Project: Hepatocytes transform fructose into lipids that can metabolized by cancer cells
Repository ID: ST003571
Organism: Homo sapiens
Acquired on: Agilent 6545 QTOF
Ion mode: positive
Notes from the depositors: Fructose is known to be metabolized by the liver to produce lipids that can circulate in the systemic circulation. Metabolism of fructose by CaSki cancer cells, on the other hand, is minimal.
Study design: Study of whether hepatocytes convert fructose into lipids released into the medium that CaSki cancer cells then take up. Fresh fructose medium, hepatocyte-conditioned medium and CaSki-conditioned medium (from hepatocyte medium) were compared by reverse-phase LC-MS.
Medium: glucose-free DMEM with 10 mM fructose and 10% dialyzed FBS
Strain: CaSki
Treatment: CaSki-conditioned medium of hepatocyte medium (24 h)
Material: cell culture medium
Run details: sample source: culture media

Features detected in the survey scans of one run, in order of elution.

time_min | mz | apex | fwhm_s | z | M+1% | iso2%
11.45 | 860.7 | 2.6e2 | 2 | - | - | -
11.45 | 214.9 | 3.8e2 | 6 | - | - | -
11.46 | 412.9 | 3.6e2 | 6 | - | - | -
11.46 | 946.8 | 3.0e2 | 2 | - | - | -
11.47 | 858.7 | 3.8e2 | 15 | - | - | -
11.47 | 440.4 | 3.1e2 | 3 | - | - | -
11.47 | 716.4 | 2.8e2 | 4 | - | - | -
11.49 | 236.9 | 3.4e2 | 4 | - | - | -
11.50 | 571.9 | 3.3e2 | 4 | - | - | -
11.50 | 549.9 | 3.3e2 | 3 | - | - | -
11.52 | 440.5 | 3.3e2 | 5 | - | - | -
11.54 | 905.7 | 2.8e2 | 5 | - | - | -
11.55 | 990.7 | 3.1e2 | 9 | - | - | -
11.55 | 704.5 | 2.7e2 | 3 | - | - | -
11.56 | 456.8 | 4.2e2 | 3 | - | - | -
11.56 | 716.4 | 3.7e2 | 7 | - | - | -
11.56 | 412.9 | 3.0e2 | 16 | - | - | -
11.57 | 505.4 | 3.3e2 | 5 | - | - | -
11.58 | 492.4 | 3.6e2 | 4 | - | - | -
11.60 | 772.6 | 3.3e2 | 12 | - | - | -
11.61 | 632.8 | 2.8e2 | 9 | - | - | -
11.63 | 748.8 | 3.1e2 | 5 | - | - | -
11.64 | 440.4 | 3.0e2 | 4 | - | - | -
11.65 | 659.5 | 3.3e2 | 8 | - | - | -
11.67 | 505.4 | 3.6e2 | 18 | - | - | -
11.67 | 728.6 | 3.3e2 | 18 | - | - | -
11.67 | 880.7 | 3.3e2 | 21 | - | - | -
11.68 | 236.9 | 3.6e2 | 11 | - | - | -
11.69 | 704.5 | 2.8e2 | 3 | - | - | -
11.70 | 892.5 | 3.7e2 | 5 | - | - | -
11.71 | 224.9 | 3.8e2 | 12 | - | - | -
11.71 | 748.8 | 3.8e2 | 13 | - | - | -
11.73 | 716.4 | 4.3e2 | 3 | - | - | -
11.73 | 324.3 | 3.2e2 | 4 | - | - | -
11.77 | 948.7 | 3.2e2 | 5 | - | - | -
11.80 | 473.4 | 4.7e2 | 6 | - | - | -
11.80 | 659.5 | 3.4e2 | 7 | - | - | -
11.81 | 483.4 | 3.0e2 | 6 | - | - | -
11.81 | 990.7 | 2.8e2 | 4 | - | - | -
11.82 | 704.5 | 3.4e2 | 8 | - | - | -
11.83 | 537.4 | 5.6e2 | 7 | - | - | -
11.84 | 315.2 | 5.3e2 | 4 | - | - | -
11.84 | 388.3 | 5.3e2 | 5 | - | - | -
11.85 | 716.4 | 3.5e2 | 11 | - | - | -
11.86 | 968.8 | 3.6e2 | 13 | - | - | -
11.87 | 654.8 | 3.3e2 | 5 | - | - | -
11.87 | 527.4 | 3.2e2 | 3 | - | - | -
11.89 | 593.4 | 3.7e2 | 15 | - | - | -
11.90 | 904.7 | 3.2e2 | 15 | - | - | -
11.91 | 484.4 | 4.0e2 | 11 | - | - | -
11.91 | 892.5 | 3.3e2 | 13 | - | - | -
11.91 | 478.4 | 3.2e2 | 2 | - | - | -
11.93 | 748.7 | 3.0e2 | 3 | - | - | -
11.96 | 858.7 | 3.8e2 | 18 | - | - | -
11.99 | 339.3 | 3.8e2 | 6 | - | - | -
12.00 | 434.8 | 5.2e2 | 5 | - | - | -
12.02 | 723.6 | 3.9e2 | 5 | - | - | -
12.02 | 214.9 | 3.4e2 | 6 | - | - | -
12.04 | 748.8 | 2.9e2 | 3 | - | - | -
12.05 | 224.9 | 3.7e2 | 7 | - | - | -
12.06 | 892.5 | 3.3e2 | 3 | - | - | -
12.08 | 860.7 | 3.8e2 | 6 | - | - | -
12.08 | 527.4 | 2.7e2 | 3 | - | - | -
12.08 | 659.5 | 3.3e2 | 5 | - | - | -
12.09 | 858.7 | 3.7e2 | 13 | - | - | -
12.13 | 632.8 | 3.2e2 | 3 | - | - | -
12.13 | 716.4 | 2.5e2 | 7 | - | - | -
12.14 | 456.8 | 4.3e2 | 43 | - | - | -
12.15 | 968.8 | 2.8e2 | 5 | - | - | -
12.17 | 458.4 | 4.7e2 | 5 | - | - | -
12.17 | 848.5 | 4.2e2 | 82 | - | - | -
12.18 | 772.6 | 3.9e2 | 13 | - | - | -
12.18 | 760.5 | 3.8e2 | 13 | - | - | -
12.18 | 550.9 | 3.5e2 | 5 | - | - | -
12.18 | 412.9 | 2.7e2 | 5 | - | - | -
12.18 | 1012.7 | 2.5e2 | 5 | - | - | -
12.24 | 434.8 | 3.2e2 | 15 | - | - | -
12.24 | 286.9 | 3.2e2 | 11 | - | - | -
12.28 | 892.5 | 2.7e2 | 7 | - | - | -
12.32 | 484.4 | 3.0e2 | 10 | - | - | -
12.34 | 716.4 | 3.0e2 | 13 | - | - | -
12.35 | 902.6 | 3.1e2 | 4 | - | - | -
12.36 | 750.5 | 4.0e2 | 2 | - | - | -
12.39 | 1095.4 | 4.2e2 | 6 | - | - | -
12.41 | 456.8 | 2.8e2 | 4 | - | - | -
12.44 | 892.5 | 2.9e2 | 14 | - | - | -
12.46 | 236.9 | 3.5e2 | 4 | - | - | -
12.47 | 654.8 | 2.8e2 | 5 | - | - | -
12.47 | 484.4 | 2.6e2 | 5 | - | - | -
12.48 | 728.6 | 3.2e2 | 6 | - | - | -
12.55 | 434.8 | 3.4e2 | 8 | - | - | -
12.56 | 792.8 | 4.5e2 | 40 | - | - | -
12.56 | 440.4 | 2.5e2 | 4 | - | - | -
12.59 | 684.6 | 3.6e2 | 3 | - | - | -
12.61 | 484.4 | 3.9e2 | 47 | - | - | -
12.62 | 543.3 | 2.5e2 | 4 | - | - | -
12.64 | 1012.7 | 3.3e2 | 5 | - | - | -
12.65 | 456.8 | 3.6e2 | 26 | - | - | -
12.65 | 858.7 | 3.4e2 | 11 | - | - | -
12.66 | 712.5 | 3.8e2 | 4 | - | - | -
12.67 | 682.8 | 5.1e2 | 166 | - | - | -
12.67 | 1095.2 | 4.5e2 | 6 | - | - | -
12.67 | 430.4 | 4.3e2 | 5 | - | - | -
12.67 | 836.8 | 3.9e2 | 20 | - | - | -
12.67 | 391.2 | 3.5e2 | 4 | - | - | -
12.68 | 1094.6 | 5.6e2 | 7 | 1 | 58 | -
12.68 | 1094.9 | 4.7e2 | 10 | - | - | -
12.68 | 214.9 | 4.5e2 | 13 | - | - | -
12.68 | 434.8 | 4.4e2 | 11 | - | - | -
12.69 | 329.2 | 5.0e2 | 4 | - | - | -
12.70 | 302.2 | 5.3e2 | 5 | - | - | -
12.70 | 968.8 | 2.8e2 | 4 | - | - | -
12.71 | 276.3 | 3.0e2 | 2 | - | - | -
12.72 | 236.9 | 4.8e2 | 12 | - | - | -
12.73 | 641.6 | 3.1e2 | 3 | - | - | -
12.75 | 649.7 | 3.6e2 | 2 | - | - | -
12.76 | 593.6 | 4.1e2 | 10 | - | - | -
12.77 | 440.4 | 2.9e2 | 5 | - | - | -
12.79 | 716.4 | 4.2e2 | 3 | - | - | -
12.81 | 514.3 | 3.5e2 | 4 | - | - | -
12.81 | 163.1 | 5.0e2 | 5 | - | - | -
12.81 | 377.3 | 3.9e2 | 8 | - | - | -
12.81 | 616.5 | 3.7e2 | 62 | - | - | -
12.82 | 195.2 | 4.7e2 | 4 | - | - | -
12.82 | 167.1 | 3.7e2 | 4 | - | - | -
12.83 | 153.1 | 4.5e2 | 5 | - | - | -
12.84 | 181.2 | 3.8e2 | 3 | - | - | -
12.85 | 902.7 | 2.6e2 | 4 | - | - | -
12.86 | 716.4 | 3.5e2 | 3 | - | - | -
12.86 | 936.6 | 3.4e2 | 4 | - | - | -
12.86 | 632.8 | 3.3e2 | 3 | - | - | -
12.88 | 660.5 | 3.6e2 | 26 | - | - | -
12.88 | 434.8 | 3.5e2 | 2 | - | - | -
12.89 | 704.5 | 2.9e2 | 7 | - | - | -
12.91 | 572.4 | 4.5e2 | 35 | - | - | -
12.91 | 528.4 | 3.1e2 | 7 | - | - | -
12.93 | 858.7 | 3.4e2 | 7 | - | - | -
12.94 | 412.9 | 2.7e2 | 7 | - | - | -
12.96 | 290.3 | 4.7e2 | 6 | - | - | -
12.96 | 286.9 | 3.6e2 | 43 | - | - | -
12.99 | 892.5 | 3.7e2 | 35 | - | - | -
13.01 | 214.9 | 2.7e2 | 4 | - | - | -
13.03 | 760.5 | 4.2e2 | 58 | - | - | -
13.03 | 434.8 | 3.0e2 | 2 | - | - | -
13.03 | 520.4 | 2.7e2 | 3 | - | - | -
13.04 | 513.4 | 4.1e2 | 5 | - | - | -
13.06 | 440.4 | 2.9e2 | 4 | - | - | -
13.08 | 702.2 | 5.1e2 | 4 | - | - | -
13.10 | 236.9 | 3.3e2 | 6 | - | - | -
13.10 | 214.9 | 2.3e2 | 5 | - | - | -
13.12 | 528.4 | 4.2e2 | 28 | - | - | -
13.15 | 796.6 | 2.9e2 | 8 | - | - | -
13.16 | 434.8 | 4.2e2 | 7 | - | - | -
13.16 | 716.4 | 3.2e2 | 23 | - | - | -
13.20 | 792.8 | 3.7e2 | 20 | - | - | -
13.21 | 212.2 | 5.2e2 | 3 | - | - | -
13.21 | 704.5 | 3.5e2 | 4 | - | - | -
13.21 | 858.7 | 3.1e2 | 9 | - | - | -
13.23 | 226.2 | 3.6e2 | 3 | - | - | -
13.24 | 464.4 | 3.4e2 | 3 | - | - | -
13.25 | 469.4 | 4.2e2 | 4 | - | - | -
13.25 | 836.8 | 3.6e2 | 9 | - | - | -
13.28 | 440.4 | 2.9e2 | 2 | - | - | -
13.28 | 796.6 | 2.8e2 | 4 | - | - | -
13.29 | 726.5 | 4.1e2 | 4 | - | - | -
13.30 | 625.4 | 4.3e2 | 5 | - | - | -
13.33 | 660.5 | 4.4e2 | 24 | - | - | -
13.34 | 814.8 | 3.0e2 | 5 | - | - | -
13.35 | 442.3 | 4.6e2 | 30 | - | - | -
13.35 | 352.9 | 4.0e2 | 22 | - | - | -
13.36 | 572.4 | 4.7e2 | 91 | - | - | -
13.36 | 236.9 | 4.0e2 | 5 | - | - | -
13.36 | 434.8 | 3.5e2 | 9 | - | - | -
13.39 | 420.3 | 3.9e2 | 13 | - | - | -
13.43 | 224.9 | 4.5e2 | 91 | - | - | -
13.44 | 484.4 | 3.4e2 | 10 | - | - | -
13.46 | 814.8 | 3.1e2 | 5 | - | - | -
13.47 | 760.5 | 3.9e2 | 35 | - | - | -
13.51 | 752.6 | 4.4e2 | 31 | - | - | -
13.51 | 858.7 | 2.9e2 | 9 | - | - | -
13.52 | 836.8 | 3.3e2 | 7 | - | - | -
13.54 | 892.5 | 2.6e2 | 4 | - | - | -
13.56 | 528.4 | 3.7e2 | 22 | - | - | -
13.60 | 484.4 | 3.3e2 | 4 | - | - | -
13.62 | 716.4 | 3.6e2 | 7 | - | - | -
13.67 | 374.9 | 3.3e2 | 8 | - | - | -
13.68 | 814.8 | 2.9e2 | 8 | - | - | -
13.68 | 708.6 | 2.6e2 | 5 | - | - | -
13.69 | 660.5 | 3.9e2 | 16 | - | - | -
13.71 | 484.4 | 3.7e2 | 3 | - | - | -
13.71 | 434.8 | 3.1e2 | 9 | - | - | -
13.74 | 936.6 | 2.6e2 | 3 | - | - | -
13.76 | 456.8 | 3.9e2 | 33 | - | - | -
13.78 | 284.3 | 5.3e2 | 25 | - | - | -
13.81 | 224.9 | 4.4e2 | 62 | - | - | -
13.83 | 748.5 | 3.4e2 | 6 | - | - | -
13.85 | 352.4 | 4.6e2 | 5 | - | - | -
13.87 | 339.3 | 3.7e2 | 14 | - | - | -
13.87 | 352.9 | 3.2e2 | 3 | - | - | -
13.88 | 506.4 | 4.4e2 | 4 | - | - | -
13.88 | 660.8 | 5.1e2 | 46 | - | - | -
13.88 | 716.4 | 3.4e2 | 12 | - | - | -
13.90 | 332.9 | 2.4e2 | 2 | - | - | -
13.93 | 456.8 | 3.2e2 | 6 | - | - | -
13.94 | 433.3 | 3.9e2 | 19 | - | - | -
13.96 | 484.4 | 4.3e2 | 6 | - | - | -
13.98 | 528.4 | 3.4e2 | 5 | - | - | -
13.99 | 455.3 | 5.3e2 | 20 | - | - | -
14.00 | 434.8 | 3.5e2 | 5 | - | - | -
14.02 | 236.9 | 3.9e2 | 3 | - | - | -
14.09 | 848.5 | 5.0e2 | 156 | - | - | -
14.09 | 440.4 | 4.2e2 | 4 | - | - | -
14.12 | 704.5 | 2.9e2 | 5 | - | - | -
14.14 | 467.4 | 3.9e2 | 4 | - | - | -
14.16 | 484.4 | 4.5e2 | 30 | - | - | -
14.16 | 456.8 | 3.4e2 | 15 | - | - | -
14.18 | 344.3 | 5.5e2 | 7 | - | - | -
14.18 | 616.5 | 4.4e2 | 199 | - | - | -
14.19 | 660.5 | 3.7e2 | 27 | - | - | -
14.22 | 528.4 | 3.7e2 | 22 | - | - | -
14.22 | 842.6 | 3.6e2 | 5 | - | - | -
14.22 | 214.9 | 3.4e2 | 3 | - | - | -
14.22 | 716.4 | 3.7e2 | 14 | - | - | -
14.26 | 892.5 | 3.4e2 | 18 | - | - | -
14.28 | 236.9 | 3.1e2 | 5 | - | - | -
14.29 | 456.8 | 2.9e2 | 3 | - | - | -
14.33 | 672.4 | 3.0e2 | 4 | - | - | -
14.46 | 892.5 | 3.1e2 | 6 | - | - | -
14.53 | 751.6 | 3.2e2 | 2 | - | - | -
14.54 | 284.3 | 3.2e2 | 5 | - | - | -
14.56 | 484.4 | 2.7e2 | 14 | - | - | -
14.59 | 716.4 | 4.6e2 | 15 | - | - | -
14.63 | 284.3 | 3.5e2 | 26 | - | - | -
14.66 | 776.2 | 3.3e2 | 3 | - | - | -
14.66 | 892.5 | 2.8e2 | 8 | - | - | -
14.66 | 528.4 | 4.2e2 | 10 | - | - | -
14.71 | 519.4 | 3.7e2 | 2 | - | - | -
14.71 | 606.5 | 3.3e2 | 5 | - | - | -
14.74 | 304.3 | 2.8e2 | 4 | - | - | -
14.74 | 704.5 | 2.6e2 | 4 | - | - | -
14.76 | 660.5 | 3.9e2 | 9 | - | - | -
14.76 | 378.3 | 3.9e2 | 2 | - | - | -
14.77 | 594.8 | 3.1e2 | 7 | - | - | -
14.78 | 286.9 | 5.5e2 | 199 | - | - | -
14.80 | 727.7 | 4.4e2 | 3 | - | - | -
14.80 | 660.7 | 3.8e2 | 22 | - | - | -
14.81 | 702.7 | 4.3e2 | 5 | - | - | -
14.81 | 551.3 | 3.5e2 | 3 | - | - | -
14.86 | 528.4 | 5.7e2 | 21 | - | - | -
14.87 | 780.6 | 4.9e2 | 16 | - | - | -
14.88 | 704.5 | 3.3e2 | 12 | - | - | -
14.90 | 594.8 | 3.3e2 | 3 | - | - | -
14.90 | 660.8 | 3.9e2 | 6 | - | - | -
14.90 | 484.4 | 3.3e2 | 8 | - | - | -
14.94 | 236.9 | 3.9e2 | 3 | - | - | -
14.95 | 671.5 | 4.5e2 | 5 | - | - | -
14.95 | 653.4 | 2.9e2 | 4 | - | - | -
14.97 | 697.5 | 3.9e2 | 4 | - | - | -
14.98 | 892.5 | 4.6e2 | 30 | - | - | -
14.98 | 691.4 | 3.7e2 | 4 | - | - | -
14.98 | 711.5 | 3.0e2 | 4 | - | - | -
14.98 | 594.8 | 3.0e2 | 3 | - | - | -
14.99 | 304.3 | 3.3e2 | 4 | - | - | -
15.00 | 227.0 | 3.7e2 | 5 | - | - | -
15.01 | 660.5 | 3.5e2 | 4 | - | - | -
15.04 | 748.5 | 2.6e2 | 3 | - | - | -
15.05 | 616.8 | 3.2e2 | 3 | - | - | -
15.05 | 660.8 | 2.8e2 | 3 | - | - | -
15.08 | 682.8 | 3.2e2 | 18 | - | - | -
15.09 | 456.8 | 2.9e2 | 2 | - | - | -
15.12 | 616.8 | 2.5e2 | 4 | - | - | -
15.13 | 848.5 | 4.2e2 | 8 | - | - | -
15.17 | 748.5 | 2.7e2 | 4 | - | - | -
15.18 | 660.5 | 3.7e2 | 10 | - | - | -
15.19 | 638.8 | 3.0e2 | 8 | - | - | -
15.20 | 236.9 | 3.2e2 | 3 | - | - | -
15.22 | 736.6 | 4.0e2 | 13 | - | - | -
15.25 | 716.4 | 3.9e2 | 41 | - | - | -
15.25 | 288.9 | 2.7e2 | 5 | - | - | -
15.29 | 804.5 | 4.8e2 | 175 | - | - | -
15.29 | 760.5 | 4.6e2 | 156 | - | - | -
15.29 | 449.4 | 3.6e2 | 4 | - | - | -
15.30 | 616.8 | 3.3e2 | 3 | - | - | -
15.33 | 484.4 | 4.5e2 | 19 | - | - | -
15.35 | 634.5 | 4.5e2 | 4 | - | - | -
15.35 | 319.3 | 3.7e2 | 6 | - | - | -
15.37 | 892.5 | 3.4e2 | 25 | - | - | -
15.39 | 704.5 | 3.5e2 | 12 | - | - | -
15.39 | 288.9 | 3.3e2 | 3 | - | - | -
15.41 | 304.3 | 3.7e2 | 15 | - | - | -
15.43 | 422.4 | 5.6e2 | 6 | - | - | -
15.45 | 848.5 | 4.8e2 | 34 | - | - | -
15.47 | 284.3 | 3.1e2 | 11 | - | - | -
15.48 | 224.9 | 4.2e2 | 53 | - | - | -
15.51 | 502.4 | 5.1e2 | 5 | - | - | -
15.52 | 542.4 | 3.0e2 | 3 | - | - | -
15.53 | 551.5 | 2.7e2 | 4 | - | - | -
15.54 | 464.4 | 3.6e2 | 4 | - | - | -
15.58 | 660.5 | 3.1e2 | 3 | - | - | -
15.63 | 744.5 | 2.6e2 | 4 | - | - | -
15.65 | 660.5 | 3.6e2 | 7 | - | - | -
15.65 | 748.5 | 2.3e2 | 4 | - | - | -
15.66 | 224.9 | 4.4e2 | 10 | - | - | -
15.67 | 484.4 | 3.2e2 | 6 | - | - | -
15.68 | 284.3 | 3.2e2 | 13 | - | - | -
15.68 | 704.5 | 3.0e2 | 16 | - | - | -
15.73 | 716.4 | 2.8e2 | 6 | - | - | -
15.82 | 892.5 | 3.5e2 | 7 | - | - | -
15.83 | 318.3 | 4.0e2 | 5 | - | - | -
15.83 | 716.4 | 3.4e2 | 3 | - | - | -
15.83 | 332.3 | 3.2e2 | 4 | - | - | -
15.85 | 304.3 | 3.7e2 | 6 | - | - | -
15.89 | 224.9 | 3.6e2 | 6 | - | - | -
15.91 | 704.5 | 3.8e2 | 6 | - | - | -
15.92 | 566.5 | 5.1e2 | 5 | - | - | -
15.94 | 852.7 | 4.1e2 | 12 | - | - | -
15.95 | 288.9 | 3.0e2 | 5 | - | - | -
16.01 | 848.5 | 4.4e2 | 106 | - | - | -
16.01 | 791.5 | 2.7e2 | 3 | - | - | -
16.02 | 284.3 | 3.0e2 | 2 | - | - | -
16.02 | 788.5 | 2.8e2 | 7 | - | - | -
16.04 | 288.9 | 3.7e2 | 6 | - | - | -
16.06 | 396.9 | 3.5e2 | 15 | - | - | -
16.07 | 224.9 | 3.4e2 | 7 | - | - | -
16.07 | 704.5 | 3.4e2 | 11 | - | - | -
16.07 | 864.5 | 2.7e2 | 4 | - | - | -
16.07 | 454.4 | 2.7e2 | 2 | - | - | -
16.13 | 322.9 | 2.9e2 | 4 | - | - | -
16.14 | 716.4 | 3.4e2 | 26 | - | - | -
16.15 | 440.4 | 3.1e2 | 3 | - | - | -
16.16 | 892.5 | 4.1e2 | 31 | - | - | -
16.18 | 454.4 | 3.9e2 | 3 | - | - | -
16.19 | 304.3 | 2.9e2 | 12 | - | - | -
16.23 | 808.7 | 4.6e2 | 12 | - | - | -
16.23 | 288.9 | 3.2e2 | 13 | - | - | -
16.24 | 224.9 | 3.3e2 | 5 | - | - | -
16.27 | 332.3 | 4.1e2 | 6 | - | - | -
16.27 | 164.9 | 2.6e2 | 4 | - | - | -
16.28 | 704.5 | 3.0e2 | 11 | - | - | -
16.29 | 484.4 | 3.8e2 | 24 | - | - | -
16.41 | 418.9 | 3.8e2 | 9 | - | - | -
16.43 | 572.4 | 5.2e2 | 172 | - | - | -
16.48 | 284.3 | 3.2e2 | 10 | - | - | -
16.51 | 332.3 | 3.8e2 | 5 | - | - | -
16.55 | 704.5 | 2.6e2 | 15 | - | - | -
16.55 | 764.6 | 4.8e2 | 10 | - | - | -
16.60 | 501.4 | 4.1e2 | 7 | - | - | -
16.61 | 677.6 | 5.3e2 | 17 | - | - | -
16.62 | 418.9 | 3.6e2 | 17 | - | - | -
16.63 | 224.9 | 4.5e2 | 4 | - | - | -
16.64 | 515.4 | 2.5e2 | 4 | - | - | -
16.65 | 304.3 | 4.5e2 | 13 | - | - | -
16.71 | 286.9 | 3.8e2 | 12 | - | - | -
16.75 | 164.9 | 2.9e2 | 5 | - | - | -
16.76 | 358.3 | 3.3e2 | 6 | - | - | -
16.79 | 936.6 | 2.8e2 | 3 | - | - | -
16.80 | 864.5 | 2.7e2 | 3 | - | - | -
16.83 | 716.4 | 3.4e2 | 25 | - | - | -
16.84 | 908.6 | 2.3e2 | 3 | - | - | -
16.88 | 163.0 | 3.1e2 | 4 | - | - | -
16.89 | 704.5 | 3.8e2 | 9 | - | - | -
16.96 | 892.5 | 3.7e2 | 37 | - | - | -
17.03 | 716.4 | 3.4e2 | 8 | - | - | -
17.04 | 751.5 | 3.9e2 | 8 | - | - | -
17.04 | 286.9 | 3.8e2 | 23 | - | - | -
17.05 | 597.5 | 4.6e2 | 4 | - | - | -
17.05 | 184.2 | 3.1e2 | 4 | - | - | -
17.06 | 212.2 | 3.5e2 | 4 | - | - | -
17.07 | 686.6 | 4.7e2 | 5 | - | - | -
17.07 | 288.9 | 3.6e2 | 11 | - | - | -
17.07 | 427.4 | 3.5e2 | 4 | - | - | -
17.07 | 509.5 | 3.2e2 | 4 | - | - | -
17.09 | 566.6 | 5.0e2 | 4 | - | - | -
17.09 | 156.1 | 4.5e2 | 5 | - | - | -
17.09 | 651.6 | 4.4e2 | 12 | - | - | -
17.09 | 311.3 | 4.8e2 | 3 | - | - | -
17.10 | 528.4 | 5.0e2 | 256 | - | - | -
17.10 | 247.2 | 3.8e2 | 4 | - | - | -
17.10 | 383.3 | 3.8e2 | 6 | - | - | -
17.10 | 396.3 | 3.2e2 | 6 | - | - | -
17.11 | 391.3 | 5.2e2 | 6 | - | - | -
17.11 | 198.2 | 4.8e2 | 5 | - | - | -
17.11 | 746.6 | 3.2e2 | 7 | - | - | -
17.14 | 778.6 | 3.1e2 | 9 | - | - | -
17.15 | 440.4 | 3.6e2 | 22 | - | - | -
17.16 | 748.5 | 2.8e2 | 6 | - | - | -
17.20 | 484.4 | 4.5e2 | 60 | - | - | -
17.23 | 704.5 | 3.7e2 | 21 | - | - | -
17.23 | 193.0 | 3.4e2 | 2 | - | - | -
17.25 | 708.5 | 4.1e2 | 4 | - | - | -
17.25 | 164.9 | 3.1e2 | 9 | - | - | -
17.26 | 591.4 | 4.3e2 | 6 | - | - | -
17.28 | 650.6 | 5.0e2 | 5 | - | - | -
17.29 | 665.6 | 4.2e2 | 10 | - | - | -
17.29 | 346.3 | 4.1e2 | 5 | - | - | -
17.30 | 936.6 | 3.3e2 | 4 | - | - | -
17.31 | 672.4 | 3.0e2 | 5 | - | - | -
17.32 | 304.3 | 2.7e2 | 5 | - | - | -
17.36 | 288.9 | 3.7e2 | 11 | - | - | -
17.36 | 864.5 | 3.0e2 | 3 | - | - | -
